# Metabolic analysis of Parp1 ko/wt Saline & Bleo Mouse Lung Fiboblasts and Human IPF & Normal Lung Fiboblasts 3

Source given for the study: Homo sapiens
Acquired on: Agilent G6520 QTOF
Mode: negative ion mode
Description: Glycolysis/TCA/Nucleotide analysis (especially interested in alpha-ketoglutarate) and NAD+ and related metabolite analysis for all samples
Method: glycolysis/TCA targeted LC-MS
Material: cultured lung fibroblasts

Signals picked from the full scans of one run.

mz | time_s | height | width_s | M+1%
978.975 | 1766 | 1.2e3 | 76 | -
711.479 | 1766 | 6.5e2 | 49 | -
262.062 | 1766 | 5.8e2 | 16 | -
339.028 | 1767 | 6.1e2 | 13 | -
380.986 | 1768 | 5.9e2 | 22 | -
388.818 | 1769 | 5.8e2 | 13 | -
176.044 | 1771 | 1.7e3 | 130 | -
284.265 | 1771 | 1.4e3 | 14 | -
298.997 | 1771 | 7.8e2 | 9 | -
199.168 | 1771 | 7.8e2 | 46 | -
969.000 | 1771 | 7.7e2 | 20 | -
223.018 | 1772 | 7.5e2 | 15 | -
715.979 | 1772 | 5.9e2 | 16 | -
387.014 | 1772 | 5.8e2 | 13 | -
274.051 | 1773 | 1.0e3 | 83 | -
271.086 | 1773 | 6.9e2 | 10 | -
250.037 | 1773 | 6.5e2 | 16 | -
174.954 | 1774 | 8.9e2 | 38 | -
303.232 | 1774 | 6.7e2 | 53 | -
345.087 | 1775 | 7.8e2 | 34 | -
130.087 | 1775 | 7.1e2 | 51 | -
305.020 | 1777 | 1.3e3 | 58 | -
1034.988 | 1777 | 1.0e3 | 190 | -
1046.005 | 1777 | 9.2e2 | 124 | -
1177.237 | 1777 | 7.3e2 | 149 | -
151.052 | 1777 | 7.1e2 | 17 | -
171.133 | 1778 | 1.1e3 | 7 | -
136.937 | 1779 | 1.0e3 | 13 | -
325.016 | 1779 | 8.4e2 | 19 | -
325.182 | 1779 | 8.2e2 | 15 | -
312.169 | 1780 | 6.2e2 | 11 | -
209.933 | 1781 | 7.8e2 | 27 | -
982.277 | 1781 | 7.3e2 | 7 | -
1008.002 | 1782 | 1.1e3 | 24 | -
724.483 | 1782 | 9.3e2 | 21 | 70
209.067 | 1782 | 7.0e2 | 22 | -
286.910 | 1784 | 1.6e3 | 82 | -
709.941 | 1784 | 8.9e2 | 24 | -
1010.031 | 1784 | 6.1e2 | 12 | -
347.085 | 1784 | 6.1e2 | 8 | -
248.043 | 1785 | 1.3e3 | 37 | -
121.034 | 1785 | 9.2e2 | 15 | -
312.905 | 1785 | 8.6e2 | 18 | -
1010.015 | 1786 | 6.1e2 | 18 | -
1043.033 | 1786 | 5.8e2 | 20 | -
271.084 | 1787 | 7.6e2 | 11 | -
92.926 | 1788 | 6.4e2 | 8 | -
177.040 | 1789 | 1.0e3 | 18 | -
269.243 | 1789 | 7.8e2 | 29 | -
897.017 | 1789 | 7.1e2 | 38 | -
176.987 | 1791 | 8.0e2 | 12 | -
316.060 | 1791 | 6.9e2 | 13 | -
423.087 | 1791 | 6.8e2 | 20 | -
985.000 | 1792 | 5.8e2 | 14 | -
193.053 | 1793 | 1.6e3 | 73 | -
1007.993 | 1794 | 8.9e2 | 10 | -
724.494 | 1794 | 7.7e2 | 11 | -
152.932 | 1794 | 7.1e2 | 5 | -
265.147 | 1795 | 9.5e2 | 67 | -
1046.011 | 1795 | 7.2e2 | 15 | -
284.267 | 1796 | 1.4e3 | 77 | -
1008.009 | 1796 | 9.4e2 | 15 | -
325.182 | 1796 | 8.4e2 | 23 | -
269.248 | 1796 | 6.4e2 | 5 | -
423.093 | 1796 | 5.8e2 | 10 | -
723.979 | 1797 | 9.6e2 | 7 | -
330.916 | 1797 | 9.4e2 | 33 | -
262.062 | 1798 | 7.7e2 | 28 | -
195.030 | 1798 | 6.9e2 | 23 | -
347.008 | 1799 | 7.9e2 | 37 | -
305.246 | 1800 | 7.2e2 | 21 | -
286.101 | 1800 | 5.8e2 | 21 | -
183.005 | 1802 | 7.2e2 | 31 | -
423.087 | 1803 | 5.9e2 | 13 | -
263.052 | 1804 | 1.2e3 | 78 | -
171.101 | 1804 | 8.0e2 | 61 | -
209.066 | 1804 | 6.6e2 | 10 | -
176.990 | 1805 | 9.6e2 | 9 | -
271.158 | 1805 | 8.4e2 | 8 | -
435.081 | 1805 | 7.9e2 | 82 | -
969.001 | 1806 | 7.9e2 | 51 | -
884.006 | 1806 | 7.7e2 | 23 | -
994.026 | 1806 | 7.3e2 | 78 | -
121.032 | 1807 | 9.2e2 | 46 | -
242.177 | 1807 | 8.5e2 | 16 | -
151.054 | 1807 | 7.5e2 | 7 | -
828.989 | 1807 | 6.8e2 | 25 | -
173.955 | 1808 | 1.1e3 | 10 | -
325.018 | 1808 | 8.7e2 | 49 | -
312.908 | 1808 | 7.3e2 | 15 | -
174.989 | 1808 | 6.9e2 | 13 | -
469.942 | 1808 | 5.9e2 | 60 | -
177.040 | 1809 | 7.8e2 | 28 | -
130.085 | 1810 | 1.1e3 | 13 | -
417.072 | 1810 | 7.2e2 | 39 | -
339.026 | 1810 | 7.1e2 | 41 | -
709.941 | 1810 | 6.7e2 | 52 | -
288.906 | 1811 | 8.7e2 | 11 | -
112.985 | 1811 | 6.3e2 | 12 | -
723.487 | 1812 | 6.8e2 | 38 | -
174.957 | 1813 | 7.6e2 | 11 | -
985.004 | 1814 | 6.6e2 | 7 | -
724.984 | 1814 | 6.5e2 | 52 | -
725.515 | 1815 | 8.4e2 | 39 | -
1006.977 | 1815 | 6.7e2 | 66 | -
174.953 | 1816 | 6.8e2 | 11 | -
250.038 | 1817 | 6.4e2 | 8 | -
209.931 | 1818 | 8.2e2 | 8 | -
262.062 | 1818 | 7.8e2 | 11 | -
271.157 | 1818 | 6.9e2 | 22 | -
329.089 | 1818 | 6.3e2 | 15 | -
274.051 | 1819 | 9.2e2 | 21 | -
303.233 | 1819 | 6.9e2 | 23 | -
136.891 | 1820 | 1.0e3 | 41 | -
724.488 | 1820 | 9.3e2 | 41 | -
112.986 | 1820 | 6.5e2 | 8 | -
253.216 | 1821 | 1.4e3 | 119 | -
265.145 | 1821 | 7.3e2 | 11 | -
1010.024 | 1821 | 5.8e2 | 27 | -
174.989 | 1822 | 8.4e2 | 6 | -
248.042 | 1823 | 1.6e3 | 56 | -
209.067 | 1823 | 6.7e2 | 14 | -
223.021 | 1825 | 7.4e2 | 30 | -
265.149 | 1825 | 6.2e2 | 16 | -
330.917 | 1826 | 1.1e3 | 36 | -
174.955 | 1826 | 9.4e2 | 7 | -
227.203 | 1827 | 1.3e3 | 11 | -
194.906 | 1827 | 1.3e3 | 70 | -
263.055 | 1827 | 1.0e3 | 6 | -
985.005 | 1827 | 7.1e2 | 7 | -
1036.058 | 1827 | 6.0e2 | 28 | -
1010.022 | 1827 | 5.9e2 | 55 | -
725.502 | 1828 | 8.9e2 | 21 | -
242.176 | 1829 | 5.8e2 | 13 | -
417.071 | 1830 | 7.1e2 | 11 | -
325.182 | 1830 | 6.7e2 | 73 | -
281.248 | 1832 | 1.6e3 | 67 | -
235.182 | 1832 | 1.2e3 | 17 | -
176.047 | 1832 | 1.2e3 | 10 | -
715.968 | 1833 | 8.4e2 | 6 | -
152.934 | 1833 | 6.9e2 | 14 | -
258.921 | 1834 | 1.3e3 | 35 | -
999.016 | 1834 | 9.0e2 | 111 | -
293.182 | 1834 | 8.6e2 | 6 | -
177.036 | 1835 | 5.9e2 | 4 | -
130.090 | 1836 | 6.3e2 | 12 | -
603.952 | 1837 | 8.0e2 | 6 | -
387.017 | 1837 | 7.4e2 | 19 | -
271.153 | 1837 | 6.9e2 | 7 | -
150.931 | 1837 | 6.3e2 | 13 | -
173.958 | 1838 | 6.6e2 | 29 | -
262.066 | 1838 | 6.5e2 | 5 | -
284.267 | 1839 | 1.5e3 | 53 | -
263.053 | 1840 | 1.0e3 | 9 | -
174.956 | 1840 | 8.8e2 | 14 | -
171.100 | 1840 | 8.4e2 | 8 | -
209.931 | 1840 | 6.4e2 | 10 | -
303.228 | 1841 | 7.0e2 | 9 | -
281.248 | 1842 | 1.7e3 | 255 | -
305.020 | 1843 | 1.0e3 | 36 | -
176.987 | 1843 | 9.3e2 | 44 | -
150.934 | 1843 | 7.6e2 | 9 | -
286.101 | 1843 | 5.8e2 | 12 | -
208.071 | 1845 | 1.6e3 | 152 | -
235.179 | 1845 | 1.4e3 | 19 | -
293.178 | 1845 | 1.2e3 | 67 | -
299.002 | 1845 | 9.8e2 | 97 | -
724.984 | 1845 | 7.1e2 | 20 | 66
709.936 | 1845 | 6.7e2 | 8 | -
242.176 | 1845 | 6.3e2 | 11 | -
242.214 | 1845 | 5.9e2 | 18 | -
332.914 | 1846 | 6.2e2 | 6 | -
968.992 | 1847 | 5.8e2 | 9 | -
253.216 | 1848 | 1.4e3 | 95 | -
121.034 | 1848 | 1.0e3 | 36 | -
982.294 | 1848 | 7.8e2 | 11 | -
271.158 | 1848 | 7.0e2 | 48 | -
723.496 | 1848 | 6.0e2 | 22 | -
234.923 | 1848 | 5.9e2 | 6 | -
181.003 | 1848 | 5.9e2 | 19 | -
269.245 | 1849 | 9.2e2 | 80 | -
171.101 | 1849 | 8.6e2 | 31 | -
288.908 | 1850 | 8.2e2 | 20 | -
724.486 | 1850 | 7.9e2 | 102 | -
417.074 | 1850 | 6.4e2 | 11 | -
330.916 | 1851 | 7.8e2 | 6 | -
177.038 | 1852 | 8.2e2 | 34 | -
227.200 | 1853 | 1.7e3 | 22 | -
345.086 | 1853 | 7.8e2 | 38 | -
274.052 | 1854 | 1.0e3 | 8 | -
176.985 | 1855 | 1.0e3 | 15 | -
265.146 | 1855 | 7.7e2 | 28 | -
271.084 | 1855 | 7.5e2 | 31 | -
258.920 | 1857 | 1.6e3 | 54 | -
725.509 | 1857 | 7.5e2 | 14 | -
357.926 | 1857 | 6.3e2 | 18 | -
994.026 | 1858 | 7.0e2 | 5 | -
136.936 | 1859 | 8.6e2 | 19 | -
173.957 | 1859 | 5.8e2 | 32 | -
116.971 | 1860 | 1.3e3 | 92 | -
